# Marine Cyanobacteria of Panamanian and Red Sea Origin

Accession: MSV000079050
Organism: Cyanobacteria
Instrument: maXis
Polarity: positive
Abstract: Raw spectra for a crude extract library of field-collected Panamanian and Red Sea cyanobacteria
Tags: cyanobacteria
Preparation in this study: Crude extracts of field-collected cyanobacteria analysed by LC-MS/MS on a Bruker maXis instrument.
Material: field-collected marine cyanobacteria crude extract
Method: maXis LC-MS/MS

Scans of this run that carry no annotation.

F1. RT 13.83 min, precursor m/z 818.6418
++++ [over 70%]: m/z 536.273; 814.573
+++ [30 to 70%]: m/z 535.270; 537.276; 815.578
++ [10 to 30%]: m/z 534.265; 538.280; 816.581
+ [up to 10%]: m/z 392.280; 436.279; 438.284; 448.217; 462.241; 463.240; 540.290; 550.403; 551.422; 565.288; 566.284; 583.296; 662.538; 706.531

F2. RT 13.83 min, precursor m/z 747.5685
++++ [over 70%]: m/z 747.576
+++ [30 to 70%]: m/z 709.378; 745.559
++ [10 to 30%]: m/z 523.323; 589.446; 633.429; 635.449; 710.389; 711.377; 743.649; 744.501; 745.011; 745.499; 746.008
+ [up to 10%]: m/z 354.343; 409.192; 524.338; 636.454; 743.524; 743.569; 744.566; 745.734

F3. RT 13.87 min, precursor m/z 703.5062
++++ [over 70%]: m/z 703.511
+++ [30 to 70%]: m/z 591.386
++ [10 to 30%]: m/z 479.261; 592.392
+ [up to 10%]: m/z 134.121; 195.129; 367.140; 368.150; 480.266; 518.322; 535.327; 593.401; 647.445; 700.451; 700.538; 700.678; 701.339; 701.482; 701.542; 701.968

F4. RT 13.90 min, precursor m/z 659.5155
++++ [over 70%]: m/z 659.521
++ [10 to 30%]: m/z 262.254; 657.503; 657.709
+ [up to 10%]: m/z 227.200; 335.284; 377.267; 453.147; 656.423; 656.547; 656.948; 657.400

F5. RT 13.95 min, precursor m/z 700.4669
++++ [over 70%]: m/z 591.388
+++ [30 to 70%]: m/z 253.071
++ [10 to 30%]: m/z 163.069; 209.077; 254.066; 304.150; 309.133; 356.225; 419.243; 439.274; 479.259; 496.336; 551.385; 591.442; 592.387; 681.518; 696.564; 697.558; 697.731; 698.504; 698.586; 700.474

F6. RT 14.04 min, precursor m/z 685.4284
++++ [over 70%]: m/z 685.437
+ [up to 10%]: m/z 150.132; 553.343; 683.342; 683.529

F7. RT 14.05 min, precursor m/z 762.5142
++++ [over 70%]: m/z 663.455
+++ [30 to 70%]: m/z 495.267; 551.330; 664.458
++ [10 to 30%]: m/z 100.072; 102.127; 439.202; 496.267; 552.332; 607.387; 608.385; 665.458
+ [up to 10%]: m/z 94.067; 101.123; 325.212; 383.141; 440.207; 497.266; 553.325; 615.042; 725.379; 726.369

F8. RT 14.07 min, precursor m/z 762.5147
++++ [over 70%]: m/z 495.264; 663.452
+++ [30 to 70%]: m/z 551.326; 664.455
++ [10 to 30%]: m/z 439.201; 496.269; 552.330; 607.392; 665.458
+ [up to 10%]: m/z 100.075; 102.126; 148.112; 440.199; 497.271; 553.331; 608.393; 609.393; 666.461; 709.328; 725.371; 726.374; 762.519

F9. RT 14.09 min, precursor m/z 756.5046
++++ [over 70%]: m/z 94.064
+++ [30 to 70%]: m/z 495.263; 663.449
++ [10 to 30%]: m/z 439.201; 551.326; 607.386; 756.509
+ [up to 10%]: m/z 52.083; 93.057; 95.067; 95.086; 97.074; 307.116; 439.211; 496.254; 647.426; 664.452; 685.415; 753.499; 753.626; 754.424

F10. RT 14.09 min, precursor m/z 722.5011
++++ [over 70%]: m/z 685.433
+++ [30 to 70%]: m/z 663.452
++ [10 to 30%]: m/z 495.263; 551.326; 664.454; 686.436
+ [up to 10%]: m/z 383.140; 439.200; 440.202; 496.265; 497.271; 552.329; 553.328; 607.386; 608.395; 665.459; 722.504

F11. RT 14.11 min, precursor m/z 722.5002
++++ [over 70%]: m/z 685.435
++ [10 to 30%]: m/z 495.265; 663.453; 664.456; 686.438
+ [up to 10%]: m/z 439.204; 440.208; 496.268; 551.325; 552.331; 607.391; 608.395; 665.458; 703.443

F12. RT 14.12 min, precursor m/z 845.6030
++++ [over 70%]: m/z 184.110; 185.108; 279.085
+++ [30 to 70%]: m/z 182.190; 184.168; 186.126; 187.122; 297.098; 843.582
++ [10 to 30%]: m/z 182.099; 184.131; 188.142; 189.137; 251.087; 280.082; 283.262; 495.266; 785.595; 841.531; 842.704; 843.454; 843.656

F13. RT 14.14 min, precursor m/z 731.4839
++++ [over 70%]: m/z 686.440; 687.443
++ [10 to 30%]: m/z 688.446
+ [up to 10%]: m/z 424.241; 428.352; 439.200; 454.074; 477.239; 496.262; 496.355; 557.465; 627.593; 663.447; 664.458; 685.434; 689.453; 691.405; 691.935; 704.435; 705.456; 728.488; 729.392

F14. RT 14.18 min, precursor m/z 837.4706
++++ [over 70%]: m/z 837.476
++ [10 to 30%]: m/z 172.111; 173.078; 175.122; 176.143; 279.089; 299.200; 301.202; 313.272; 581.249; 583.249; 584.258; 613.483; 614.479; 615.494; 835.465
+ [up to 10%]: m/z 171.157; 176.116; 322.223; 616.480; 652.489; 685.444

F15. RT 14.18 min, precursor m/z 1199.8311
++++ [over 70%]: m/z 537.396
+++ [30 to 70%]: m/z 538.396
++ [10 to 30%]: m/z 685.435; 1199.843
+ [up to 10%]: m/z 125.059; 163.065; 281.249; 282.280; 315.261; 369.170; 469.248; 520.505; 533.255; 535.275; 536.259; 539.397; 541.395; 663.451; 664.451; 686.438; 687.438; 687.484

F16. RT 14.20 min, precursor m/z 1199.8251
++++ [over 70%]: m/z 537.393
+++ [30 to 70%]: m/z 538.399; 685.434
++ [10 to 30%]: m/z 539.393; 686.439; 1199.841
+ [up to 10%]: m/z 143.011; 281.242; 518.464; 521.516; 522.530; 525.443; 607.395; 620.552; 663.450; 664.449; 665.451; 673.188; 680.469; 681.513; 687.445; 1197.848
